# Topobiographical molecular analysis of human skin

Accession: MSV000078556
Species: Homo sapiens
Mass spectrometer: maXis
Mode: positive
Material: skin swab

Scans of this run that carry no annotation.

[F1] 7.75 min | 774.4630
103.116/26
125.060/23
139.074/23
199.097/25
206.119/25
229.096/26
231.126/29
233.065/23
259.082/26
271.233/26
296.898/34
297.275/25
299.235/24
362.207/24
365.136/38
377.321/23
425.323/26
430.374/23
451.961/25
493.352/24
494.315/24
592.418/26
596.522/25
616.182/26
659.471/95
660.476/25
672.518/24
674.530/32
675.522/45
677.369/25
677.481/1000
677.716/27
677.768/32
678.482/472
679.482/103
759.455/31

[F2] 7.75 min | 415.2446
97.068/89
101.057/79
109.105/71
113.055/71
119.080/79
125.059/214
126.067/96
127.069/82
128.087/107
136.993/82
137.125/71
140.997/71
143.070/114
166.083/71
173.021/79
178.050/86
196.171/71
239.233/157
309.276/71
319.340/71
333.269/79
343.326/79
348.285/100
353.320/79
355.202/82
366.427/82
381.297/79
396.413/218
397.430/75
399.245/71
399.317/196
400.315/164
412.362/146
413.138/71
413.266/175
415.247/1000

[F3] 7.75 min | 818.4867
136.925/39
144.883/41
180.970/39
259.947/37
301.230/39
303.197/41
305.143/48
339.300/46
363.245/41
373.138/39
397.253/50
416.333/45
418.301/43
419.223/45
421.293/102
423.333/37
435.289/41
453.330/45
455.336/48
455.395/39
461.266/41
474.968/39
477.272/39
507.362/45
609.841/39
703.486/72
717.551/102
718.560/87
721.193/39
721.506/1000
722.507/671
723.510/117
724.506/65
784.464/50
801.455/61
815.507/39

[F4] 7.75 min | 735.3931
134.120/72
175.117/64
193.053/81
195.050/67
199.100/75
237.150/75
251.142/61
263.240/64
265.087/116
279.199/61
283.118/99
309.129/61
337.077/67
353.137/64
375.280/67
381.296/101
407.278/96
435.299/87
445.726/75
455.319/64
534.417/61
591.460/67
605.313/61
615.444/336
616.446/151
617.459/75
623.445/64
634.461/84
635.464/226
636.465/78
656.493/133
732.492/67
733.434/130
733.490/116
733.651/64
735.399/1000

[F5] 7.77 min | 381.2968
98.978/77
105.068/74
123.082/74
123.119/71
128.981/71
130.997/116
132.007/71
140.993/152
143.993/77
147.118/113
148.988/74
153.000/83
154.969/128
157.014/125
157.035/77
162.130/77
164.153/74
176.989/86
179.105/92
179.188/77
185.004/128
195.060/74
199.024/128
224.112/83
227.053/113
259.085/92
302.308/77
337.169/158
339.178/506
340.191/98
341.177/238
357.192/351
359.189/357
379.281/131
379.310/247
381.299/1000

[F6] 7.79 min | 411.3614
105.034/93
105.074/19
106.035/17
107.048/27
107.089/16
109.107/25
111.082/17
118.848/17
119.085/42
139.152/16
141.067/22
143.082/17
145.098/17
149.060/220
149.083/18
150.061/38
154.077/17
163.080/17
191.176/18
199.145/20
211.144/18
215.140/17
227.199/302
228.203/49
229.208/25
277.073/20
281.237/17
301.137/17
319.212/17
355.292/17
358.237/31
393.106/17
393.343/25
396.418/44
409.285/20
411.361/1000

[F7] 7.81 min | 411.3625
91.055/38
94.074/40
105.032/77
105.047/37
107.071/70
111.119/43
123.117/77
124.996/40
130.981/37
131.914/42
144.064/40
147.083/47
147.113/65
149.058/112
149.131/53
150.061/90
161.138/65
179.180/38
190.997/37
196.132/40
213.180/43
227.200/356
228.207/85
251.208/37
266.207/42
289.188/48
301.151/37
327.177/38
329.166/37
329.327/40
345.187/78
358.948/42
363.247/40
390.253/38
395.365/67
411.360/1000

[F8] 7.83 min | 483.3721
111.083/74
125.091/70
141.114/81
149.093/70
171.099/133
183.838/74
189.113/98
203.065/81
203.181/77
227.127/88
234.159/74
237.217/74
238.189/70
239.117/77
239.917/84
255.081/70
269.184/74
273.264/91
283.271/70
287.210/74
383.328/74
396.219/81
413.381/77
435.368/81
439.105/81
441.229/116
443.276/74
447.363/77
451.348/84
463.318/74
465.352/88
480.344/91
481.283/95
481.360/649
481.831/81
483.376/1000

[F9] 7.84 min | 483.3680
97.101/58
126.136/50
141.120/48
141.167/45
142.939/50
144.960/50
149.059/48
153.091/52
159.118/43
161.087/58
171.100/93
189.112/97
195.126/50
195.155/50
227.129/43
228.146/54
240.149/48
259.165/48
267.142/43
268.147/45
287.234/45
327.296/50
329.300/45
368.306/45
403.312/52
419.398/65
422.699/43
435.368/54
436.373/76
437.382/43
445.373/106
451.337/78
465.346/45
480.806/50
481.363/691
483.367/1000

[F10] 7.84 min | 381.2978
97.069/42
105.066/29
119.083/23
120.090/35
127.079/29
141.120/26
147.113/25
151.146/24
152.030/23
165.126/26
170.813/23
171.115/23
199.023/32
201.030/24
217.036/21
219.033/39
220.047/25
235.045/24
235.866/30
237.219/25
241.075/23
247.197/24
287.274/24
289.261/31
321.306/25
324.177/23
329.216/26
339.146/25
340.400/25
341.185/23
361.231/29
363.328/40
375.219/29
379.221/26
379.284/37
381.296/1000

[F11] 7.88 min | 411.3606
97.063/40
107.083/25
124.965/23
131.091/25
141.090/88
145.103/25
147.075/25
147.128/28
157.961/22
158.104/25
161.101/22
169.102/22
174.990/22
175.110/25
175.149/22
186.976/24
191.022/26
205.030/23
205.201/23
211.059/22
225.158/24
229.156/24
235.079/24
251.127/22
301.175/23
327.181/54
329.172/25
345.201/23
346.198/25
363.207/23
367.345/22
377.327/25
385.212/25
395.388/28
409.371/50
411.362/1000

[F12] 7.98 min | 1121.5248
93.066/42
102.977/50
105.034/113
111.043/55
112.047/46
133.099/44
147.060/50
159.115/42
177.092/271
226.228/46
229.198/50
255.153/42
256.162/57
377.199/73
384.208/50
424.238/55
429.261/42
558.056/44
593.135/44
599.283/132
600.284/61
609.341/48
623.321/44
653.440/52
655.055/44
745.346/96
746.333/99
777.383/46
799.371/105
945.457/59
999.494/113
1000.485/126
1116.575/105
1117.569/99
1119.582/90
1121.528/1000

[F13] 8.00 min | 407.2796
104.057/68
123.115/68
142.991/85
149.060/278
177.160/58
180.989/71
189.161/64
191.182/68
193.197/64
205.202/71
241.218/119
242.223/75
243.215/71
245.223/61
269.250/61
271.073/64
278.097/64
292.253/64
297.244/78
350.969/64
363.317/68
365.143/51
366.218/71
367.196/115
369.210/78
383.207/68
404.899/81
405.294/1000

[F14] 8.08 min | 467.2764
93.070/24
105.034/27
118.067/26
131.002/24
133.081/24
135.114/29
163.070/24
163.134/24
163.154/27
165.126/29
167.076/30
177.089/62
193.116/49
199.134/24
201.156/24
216.115/26
224.797/26
235.201/24
265.254/24
273.142/29
277.216/32
281.233/24
299.064/30
301.293/24
303.229/24
309.157/27
325.725/28
336.212/33
349.265/26
379.211/28
410.149/32
421.346/24
426.358/30
435.339/33
465.360/41
467.277/1000

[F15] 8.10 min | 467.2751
91.055/52
97.097/59
105.032/72
125.060/46
139.988/52
142.125/44
151.115/48
155.068/44
161.032/44
170.011/44
177.089/59
186.075/46
209.080/103
211.139/44
214.109/44
223.027/48
239.160/48
247.256/50
249.221/48
253.225/44
264.274/46
267.149/57
269.252/44
285.239/44
308.148/57
329.306/44
337.139/44
407.365/50
421.350/90
422.801/52
424.733/46
436.264/44
449.327/44
451.386/48
465.352/81
467.276/1000

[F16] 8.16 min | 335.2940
109.101/396
121.103/660
145.104/415
146.097/434
149.058/773
150.068/792
151.095/528
151.144/396
152.101/434
160.128/396
166.983/358
195.140/434
209.150/453
227.099/490
241.030/472
259.172/377
274.224/415
295.208/453
297.892/358
299.273/377
318.293/302
335.293/1000

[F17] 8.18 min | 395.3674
107.085/26
123.113/21
130.077/22
144.958/22
147.116/22
149.130/23
158.104/26
159.121/22
227.189/21
246.054/24
255.202/23
311.287/21
347.232/22
363.218/27
393.181/26
393.297/1000
395.368/112

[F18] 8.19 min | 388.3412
95.088/22
96.088/20
111.079/36
112.047/20
135.119/24
143.106/21
145.123/130
146.125/33
149.027/22
149.136/29
163.133/106
165.161/22
176.150/21
186.153/20
191.181/100
192.181/33
209.192/77
237.221/20
253.216/1000
254.218/247
281.244/34
309.272/21
349.270/36
350.269/20
371.312/48

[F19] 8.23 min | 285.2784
97.065/74
111.084/120
117.091/83
121.103/71
129.090/68
131.104/59
135.084/59
135.117/74
145.128/65
149.129/59
154.119/59
159.140/89
165.156/52
167.145/83
176.872/65
177.160/59
187.173/59
201.176/105
205.184/68
215.204/49
226.877/59
243.868/68
244.233/59
255.224/71
268.261/86
283.120/59
283.237/62
285.276/1000

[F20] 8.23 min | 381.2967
97.099/47
105.070/41
105.084/50
115.077/43
119.090/37
129.072/39
137.137/39
140.995/49
141.160/41
143.085/78
144.089/43
145.098/85
147.118/58
148.121/37
149.127/41
160.119/35
163.151/47
173.137/41
177.160/43
187.014/47
193.199/41
203.019/37
213.042/45
229.195/37
242.211/37
259.239/49
284.270/37
285.259/43
290.234/37
351.920/37
364.383/39
377.226/43
379.177/43
379.289/89
379.324/50
381.298/1000

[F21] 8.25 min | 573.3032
135.119/65
141.114/48
142.938/118
143.108/32
144.939/40
147.113/48
161.131/30
175.112/33
192.139/30
194.068/33
241.098/32
257.092/46
262.228/37
279.080/30
293.243/32
295.215/30
295.238/37
325.302/37
332.163/37
349.269/33
369.234/33
381.292/38
403.104/32
405.294/33
422.262/32
429.397/38
437.166/35
453.345/37
470.345/48
537.026/32
537.524/37
539.515/38
557.375/32
570.540/57
571.443/33
573.301/1000

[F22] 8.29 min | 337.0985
95.083/741
135.084/778
153.131/704
162.114/889
168.991/704
184.891/704
190.912/815
200.990/1000
256.259/667
257.261/852
298.314/926
300.175/1000
319.284/630
335.187/963
335.219/778
335.317/704

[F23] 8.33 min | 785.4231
125.098/34
128.961/29
133.102/26
153.059/32
159.078/24
163.078/48
179.079/28
184.074/30
229.144/26
255.229/32
269.275/28
285.020/32
311.283/29
327.152/25
333.233/25
334.279/28
365.135/1000
366.137/140
367.150/25
423.329/25
443.275/417
444.281/136
445.287/28
481.329/36
513.373/25
569.296/30
731.525/28
768.578/24
781.571/21
782.523/28
783.548/40
783.586/34

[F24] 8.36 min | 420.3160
115.053/141
122.946/135
124.115/141
124.953/122
141.086/160
149.063/128
153.138/135
163.079/135
167.143/135
171.137/148
193.155/122
241.217/141
323.286/128
337.281/135
371.818/135
377.294/122
383.347/128
402.230/135
420.318/1000

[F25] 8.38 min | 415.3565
97.066/102
100.104/47
107.087/47
109.067/42
121.059/47
123.081/102
128.154/47
129.077/45
135.119/53
141.091/263
142.078/53
143.093/71
160.090/45
174.103/47
198.147/42
224.062/42
235.208/56
241.194/56
275.203/42
279.216/42
298.229/51
346.040/47
379.204/47
379.315/62
380.323/67
395.355/42
396.405/49
397.348/38
398.344/42
404.243/45
405.255/56
413.254/56
413.296/49
413.363/36
415.357/1000

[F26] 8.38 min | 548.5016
95.012/81
97.105/74
133.104/78
161.138/71
186.990/74
195.108/71
202.159/91
240.271/68
241.216/84
256.888/71
263.237/74
265.270/84
270.268/78
273.165/84
279.206/74
282.284/84
300.288/287
301.037/78
301.300/101
310.754/68
398.375/135
404.335/78
414.380/101
460.848/68
472.990/81
479.368/68
509.981/142
527.991/74
528.490/68
530.398/68
537.000/71
538.031/71
538.497/68
545.391/71
545.525/78
548.501/1000

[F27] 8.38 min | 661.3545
119.070/70
142.939/64
144.939/58
164.075/61
181.160/67
187.161/67
193.080/67
199.097/85
211.197/61
215.128/61
217.128/64
221.074/67
229.146/61
239.093/64
267.155/76
273.174/64
288.222/64
300.234/61
313.258/61
314.301/82
315.317/79
317.843/58
336.252/58
367.357/64
411.362/73
495.412/58
497.375/58
541.403/353
542.406/85
543.415/58
557.422/64
558.399/58
618.401/58
633.454/67
644.486/58
661.354/1000

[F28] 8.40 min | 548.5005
93.074/50
100.991/48
135.117/45
155.103/48
179.145/52
201.021/59
233.065/48
233.159/45
245.936/50
250.154/50
259.150/52
263.253/52
265.261/66
271.935/68
273.185/45
275.237/52
277.219/52
283.263/57
294.760/52
295.223/50
300.293/141
302.288/48
305.136/45
317.265/48
320.230/66
321.917/45
405.327/48
414.380/59
429.805/45
527.999/48
528.978/52
530.334/48
537.497/52
538.027/57
545.497/50
548.503/1000

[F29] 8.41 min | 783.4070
109.094/49
149.054/49
150.065/49
171.120/75
196.062/52
201.159/49
223.134/52
232.207/52
236.184/54
243.165/62
266.071/52
284.256/54
300.069/65
321.220/59
324.288/59
328.826/49
337.104/566
337.165/62
338.113/207
338.323/54
365.148/70
400.342/49
425.353/59
469.292/1000
470.294/359
471.296/80
485.733/57
487.325/57
608.184/49
689.534/57
703.525/54
737.074/65
741.171/52
761.589/59
767.593/52
781.557/62

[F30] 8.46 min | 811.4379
105.035/27
131.088/27
151.112/33
155.118/33
178.056/33
188.142/27
195.133/36
207.140/27
213.100/31
243.106/28
262.109/28
275.078/29
286.143/35
324.829/27
356.361/27
365.137/1000
366.141/261
367.136/39
391.283/29
392.287/29
413.268/28
439.343/33
446.238/29
452.845/28
469.291/708
470.293/224
471.298/71
513.193/28
535.332/32
625.438/27
663.515/39
730.567/46
808.563/29
808.617/36
809.423/43
809.560/29

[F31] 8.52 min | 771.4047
111.051/68
123.078/86
137.135/71
157.093/68
171.094/100
173.149/71
186.118/93
236.150/82
242.220/89
310.011/79
337.103/1000
338.105/200
353.301/75
365.137/75
377.193/71
397.372/68
405.223/79
411.160/68
421.878/89
433.335/93
455.357/75
457.294/482
458.293/225
459.295/79
495.107/68
499.275/68
503.317/68
508.384/68
516.296/86
523.451/75
529.391/68
611.508/79
645.446/68
646.321/68
649.405/79
755.599/68

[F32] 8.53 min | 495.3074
97.065/12
98.065/12
105.034/18
107.092/18
109.099/25
110.109/12
112.080/12
123.082/21
126.105/12
127.112/25
140.110/11
143.109/32
144.104/11
153.092/18
155.108/12
166.096/11
178.091/11
179.113/12
184.992/14
191.140/37
195.094/11
209.154/88
210.157/20
223.167/12
223.187/12
227.165/36
233.998/12
249.142/12
297.219/14
301.258/15
335.308/12
353.246/14
355.260/45
356.259/29
492.375/13
495.307/1000

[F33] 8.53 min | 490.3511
95.084/69
105.033/387
107.089/77
109.142/75
119.086/69
123.121/66
126.020/63
127.111/195
128.080/63
133.104/63
137.099/63
141.094/89
144.109/63
149.059/1000
150.062/140
151.110/160
153.086/63
155.111/69
167.140/86
173.135/135
177.090/89
191.144/115
209.153/467
210.121/66
224.148/66
227.164/221
234.192/66
249.183/66
263.237/155
293.247/249
307.263/822
308.267/218
309.241/80
353.315/77
433.734/69
474.318/97

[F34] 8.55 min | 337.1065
98.983/46
100.076/42
135.966/53
153.017/51
177.001/46
203.067/44
236.107/44
239.059/40
249.048/40
256.926/46
277.044/51
299.308/51
320.293/44
322.311/42
337.104/1000

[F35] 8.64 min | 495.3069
93.072/46
105.033/37
105.070/46
123.082/77
126.018/42
135.116/39
149.132/39
151.111/42
157.090/39
173.133/40
189.163/39
190.907/42
209.152/142
210.159/76
212.030/39
227.169/102
228.171/44
254.250/47
283.291/42
296.025/40
336.183/44
355.260/47
381.332/47
390.234/40
426.801/46
437.428/46
451.349/107
456.474/49
457.356/40
466.830/46
475.215/39
475.342/86
489.790/42
492.355/46
493.398/74
495.307/1000

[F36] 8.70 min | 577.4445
112.042/59
115.112/54
136.124/56
138.019/61
139.079/71
141.108/54
173.154/78
206.088/54
216.019/54
221.193/61
227.200/54
228.200/56
241.197/59
243.140/54
269.718/93
278.200/56
327.754/113
336.194/56
389.255/93
461.373/66
463.374/61
563.995/56
567.836/54
568.933/252
569.427/260
569.941/154
570.425/59
571.407/135
574.476/184
575.415/113
575.460/91
577.447/1000

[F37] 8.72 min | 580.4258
115.111/220
117.091/283
173.151/258
182.093/127
191.162/117
231.191/171
232.197/190
233.178/176
243.179/166
251.246/117
269.712/122
272.195/180
272.701/137
277.212/122
283.807/127
299.759/141
325.195/117
340.139/146
497.371/190
568.926/415
569.429/176
569.936/122
570.448/146
571.400/346
571.904/375
572.405/215
575.367/117
577.446/912
577.797/137
577.947/595
578.446/1000
578.524/132
580.424/883

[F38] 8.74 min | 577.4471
115.112/81
117.092/222
141.110/113
173.158/141
174.159/77
179.140/141
221.057/81
227.198/162
233.183/134
243.171/99
299.239/99
330.747/88
332.297/81
356.786/88
369.265/88
418.950/85
460.361/85
525.413/81
533.029/85
565.465/95
568.932/384
569.440/373
569.936/134
570.435/113
570.968/85
571.406/183
571.925/109
572.412/81
574.507/113
575.443/197
577.444/1000

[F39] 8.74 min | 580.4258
107.085/102
115.112/102
141.111/228
173.151/195
175.135/138
203.169/110
214.155/110
227.081/106
243.159/191
261.170/94
269.721/114
270.216/126
272.183/98
301.229/126
307.189/94
312.723/114
330.238/110
337.267/94
417.799/102
503.362/94
527.471/94
548.420/94
562.513/102
568.941/268
569.436/240
569.925/150
571.409/520
571.914/313
572.113/102
572.430/126
577.444/394
577.942/537
578.451/301
580.424/1000

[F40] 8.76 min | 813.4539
123.113/40
141.115/40
151.073/49
191.124/40
199.111/40
202.114/57
211.139/47
228.056/42
265.960/40
267.148/59
271.115/44
293.206/44
336.325/47
365.134/1000
366.138/180
387.798/42
396.381/42
409.330/53
423.357/49
445.269/44
465.478/47
471.306/387
472.308/97
473.306/49
475.332/42
477.285/47
493.056/47
493.392/47
513.400/40
577.390/44
593.411/40
606.487/44
743.408/47
767.471/44
799.989/47
810.694/51
